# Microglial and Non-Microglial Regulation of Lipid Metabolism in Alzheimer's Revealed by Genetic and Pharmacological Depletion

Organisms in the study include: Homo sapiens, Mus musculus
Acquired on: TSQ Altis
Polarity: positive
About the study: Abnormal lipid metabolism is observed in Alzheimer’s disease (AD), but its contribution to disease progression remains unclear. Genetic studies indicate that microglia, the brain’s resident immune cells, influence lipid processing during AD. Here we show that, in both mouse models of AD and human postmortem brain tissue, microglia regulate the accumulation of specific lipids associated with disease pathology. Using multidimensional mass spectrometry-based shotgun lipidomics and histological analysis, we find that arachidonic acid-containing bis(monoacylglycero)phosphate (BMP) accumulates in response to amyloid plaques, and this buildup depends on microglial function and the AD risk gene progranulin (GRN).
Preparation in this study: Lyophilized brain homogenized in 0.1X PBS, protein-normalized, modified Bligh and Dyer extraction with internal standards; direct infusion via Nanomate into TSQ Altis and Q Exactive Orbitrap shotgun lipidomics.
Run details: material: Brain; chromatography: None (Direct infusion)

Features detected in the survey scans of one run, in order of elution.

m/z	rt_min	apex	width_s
938.8	0.87	3.8e5	8
958.4	0.87	3.6e5	32
731.8	0.87	3.6e5	9
665.9	0.87	3.5e5	268
981.0	0.87	3.1e5	8
719.5	0.87	3.0e5	257
660.8	0.88	4.7e5	5
823.4	0.88	4.7e5	6
980.5	0.88	4.2e5	273
578.8	0.88	4.1e5	4
620.4	0.88	3.9e5	268
984.7	0.88	3.5e5	10
715.0	0.88	3.3e5	5
988.4	0.88	3.3e5	26
567.5	0.89	7.4e5	4
566.2	0.89	7.2e5	39
731.0	0.89	4.7e5	5
576.9	0.89	4.4e5	5
649.1	0.89	4.4e5	253
990.5	0.89	3.2e5	251
964.5	0.89	3.1e5	15
619.9	0.89	2.9e5	9
992.5	0.89	2.9e5	12
541.3	0.90	9.2e5	6
915.7	0.90	6.9e5	5
914.6	0.90	6.4e5	9
542.3	0.90	6.1e5	17
605.3	0.90	5.6e5	252
540.3	0.90	4.9e5	11
516.4	0.90	4.6e5	6
563.0	0.90	4.4e5	4
901.7	0.90	4.4e5	11
763.8	0.90	4.2e5	3
727.5	0.90	3.9e5	259
611.7	0.90	3.7e5	3
626.0	0.90	3.5e5	10
978.5	0.90	3.2e5	292
664.8	0.90	3.2e5	9
667.1	0.90	7.5e5	7
865.5	0.90	5.0e5	285
600.8	0.90	5.0e5	6
731.4	0.90	4.2e5	257
671.8	0.90	3.8e5	4
869.5	0.90	3.7e5	15
715.8	0.90	3.0e5	7
550.3	0.91	1.4e6	40
553.4	0.91	9.5e5	4
754.2	0.91	8.3e5	7
928.5	0.91	5.4e5	261
927.6	0.91	4.9e5	12
641.5	0.91	4.7e5	253
926.5	0.91	3.7e5	260
623.2	0.91	3.5e5	13
951.0	0.91	3.1e5	5
969.4	0.91	3.0e5	13
908.5	0.92	5.4e5	4
720.6	0.92	5.4e5	8
852.7	0.92	4.5e5	6
582.4	0.92	4.2e5	8
893.7	0.92	4.0e5	5
642.3	0.92	4.0e5	7
719.1	0.92	3.9e5	10
656.6	0.92	3.8e5	251
576.4	0.93	6.5e5	6
724.8	0.93	6.1e5	6
630.3	0.93	5.0e5	8
685.4	0.93	4.9e5	254
579.9	0.93	4.5e5	5
650.4	0.93	4.4e5	252
715.4	0.93	4.3e5	270
717.1	0.93	4.0e5	256
855.8	0.93	3.8e5	3
974.1	0.93	3.7e5	6
718.4	0.93	3.6e5	21
621.5	0.93	3.3e5	6
665.5	0.93	3.2e5	4
861.2	0.93	3.2e5	4
583.3	0.94	1.2e6	2
806.6	0.94	1.2e6	5
580.3	0.94	1.1e6	31
585.3	0.94	6.8e5	5
578.5	0.94	6.3e5	2
579.0	0.94	5.7e5	10
579.6	0.94	5.0e5	10
582.0	0.94	4.8e5	7
851.3	0.94	4.8e5	5
514.2	0.94	4.6e5	10
688.1	0.94	4.2e5	7
888.6	0.94	3.7e5	257
928.9	0.94	3.6e5	14
952.0	0.94	3.2e5	11
994.5	0.94	2.9e5	277
709.7	0.94	2.9e5	3
556.8	0.95	6.7e5	5
536.4	0.95	4.7e5	29
563.8	0.95	4.5e5	3
686.7	0.95	4.5e5	247
915.5	0.95	4.2e5	281
909.5	0.95	4.1e5	267
957.4	0.95	3.7e5	8
543.9	0.95	3.6e5	5
986.5	0.95	3.3e5	257
780.5	0.95	1.2e6	40
572.3	0.95	1.1e6	13
532.3	0.95	6.4e5	10
856.5	0.95	4.4e5	313
599.5	0.95	4.2e5	5
611.0	0.95	4.0e5	8
894.7	0.95	3.8e5	248
604.9	0.95	3.5e5	250
648.7	0.95	3.4e5	247
978.0	0.95	3.0e5	247
837.9	0.95	3.0e5	4
537.3	0.96	6.3e5	14
557.9	0.96	5.2e5	6
561.9	0.96	5.2e5	6
870.5	0.96	4.9e5	255
629.7	0.96	4.8e5	3
668.4	0.96	4.2e5	251
683.8	0.96	4.2e5	3
758.1	0.96	4.2e5	246
649.7	0.96	4.0e5	255
647.3	0.96	3.9e5	259
991.4	0.96	3.5e5	260
966.1	0.96	2.9e5	7
596.3	0.97	1.0e6	6
597.3	0.97	7.8e5	9
559.3	0.97	6.4e5	4
528.3	0.97	6.2e5	5
577.0	0.97	4.3e5	4
859.5	0.97	4.0e5	249
688.6	0.97	4.0e5	262
879.6	0.97	3.9e5	256
624.4	0.97	3.6e5	246
747.3	0.97	3.4e5	254
909.1	0.97	3.4e5	5
918.5	0.97	3.3e5	259
984.3	0.97	3.3e5	258
542.5	0.97	3.2e5	3
648.3	0.98	4.3e5	245
552.5	0.98	4.3e5	4
777.9	0.98	3.6e5	244
585.8	0.98	3.5e5	3
665.1	0.98	3.5e5	250
625.9	0.98	3.4e5	3
718.6	0.98	3.1e5	253
521.1	0.99	6.1e5	3
752.5	0.99	5.7e5	298
601.4	0.99	5.4e5	257
935.5	0.99	5.3e5	251
522.1	0.99	5.1e5	11
733.0	0.99	4.1e5	245
676.6	0.99	3.9e5	254
950.4	0.99	3.8e5	263
803.2	0.99	3.3e5	246
704.0	0.99	3.0e5	245
988.1	0.99	3.0e5	247
700.4	1.00	1.0e6	269
698.3	1.00	7.1e5	242
699.5	1.00	6.8e5	246
687.4	1.00	4.6e5	255
629.3	1.00	3.8e5	243
954.7	1.00	3.8e5	245
875.5	1.00	3.7e5	261
689.9	1.00	3.7e5	257
916.7	1.00	3.5e5	254
867.4	1.00	3.9e5	256
892.4	1.00	3.7e5	317
673.4	1.00	3.7e5	251
632.9	1.00	3.7e5	254
623.2	1.00	3.6e5	247
901.8	1.00	3.5e5	248
998.4	1.00	3.3e5	259
933.7	1.00	3.1e5	245
920.4	5.02	4.4e5	250
915.7	5.03	7.7e5	244
778.9	5.03	4.5e5	249
989.4	5.04	2.9e5	5
921.8	5.06	3.1e5	248
750.7	5.08	4.0e5	4
823.7	5.08	3.7e5	252
945.0	5.08	3.7e5	8
719.8	5.08	3.2e5	15
913.3	5.12	3.1e5	252
904.5	5.14	5.3e5	8
753.2	5.15	4.9e5	7
727.2	5.15	3.0e5	18
667.9	5.16	3.2e5	256
910.4	5.18	6.8e5	22
845.4	5.18	2.9e5	254
751.0	5.19	3.9e5	6
860.8	5.19	3.5e5	6
746.1	5.20	3.3e5	7
643.5	5.20	3.2e5	258
986.0	5.20	3.1e5	12
733.1	5.20	2.9e5	4
654.9	5.20	2.9e5	14
888.9	5.22	3.3e5	6
710.1	5.23	3.4e5	4
685.2	5.23	3.1e5	5
